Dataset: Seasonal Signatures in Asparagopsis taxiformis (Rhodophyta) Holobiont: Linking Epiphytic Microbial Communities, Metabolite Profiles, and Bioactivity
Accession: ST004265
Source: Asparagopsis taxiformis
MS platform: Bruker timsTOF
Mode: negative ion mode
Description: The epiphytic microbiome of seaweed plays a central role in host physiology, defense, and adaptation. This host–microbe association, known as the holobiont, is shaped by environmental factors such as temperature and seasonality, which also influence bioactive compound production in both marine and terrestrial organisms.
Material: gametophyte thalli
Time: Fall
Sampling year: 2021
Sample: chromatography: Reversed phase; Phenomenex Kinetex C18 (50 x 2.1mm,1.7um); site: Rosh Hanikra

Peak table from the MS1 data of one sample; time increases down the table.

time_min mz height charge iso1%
8.44 511.3279 1.6e3 - -
8.47 430.2494 1.4e3 - -
8.52 954.7761 2.6e3 - -
8.52 952.7772 2.3e3 - -
8.52 766.9188 2.2e3 - -
8.52 844.8478 1.7e3 - -
8.54 343.2673 2.3e3 - -
8.54 138.8752 1.5e3 - -
8.57 525.3433 3.4e3 - -
8.57 918.8559 2.4e3 - -
8.57 465.3127 2.0e3 - -
8.57 239.2015 1.9e3 - -
8.59 489.2684 2.0e3 - -
8.61 878.8143 2.1e3 - -
8.61 277.1815 1.4e3 - -
8.63 134.9732 1.8e3 - -
8.66 507.6012 2.9e3 - -
8.66 469.2377 2.0e3 - -
8.66 365.2184 1.9e3 - -
8.66 513.5954 1.8e3 - -
8.66 327.1795 1.7e3 - -
8.66 136.8918 1.3e3 - -
8.70 207.0662 3.2e3 - -
8.70 772.8827 2.5e3 - -
8.74 403.2882 1.3e3 - -
8.76 605.0627 2.3e3 - -
8.79 190.9715 3.3e3 - -
8.79 481.3316 3.2e3 - -
8.79 192.9695 3.1e3 - -
8.79 522.3819 1.8e3 - -
8.81 341.2696 2.9e3 - -
8.83 305.2484 3.4e3 - -
8.83 368.3166 2.9e3 - -
8.83 423.0264 1.3e3 - -
8.83 860.8214 1.2e3 - -
8.86 172.9580 1.9e3 - -
8.86 127.0012 1.4e3 - -
8.86 244.8279 1.3e3 - -
8.88 220.1452 2.5e3 - -
8.90 150.0017 1.6e3 - -
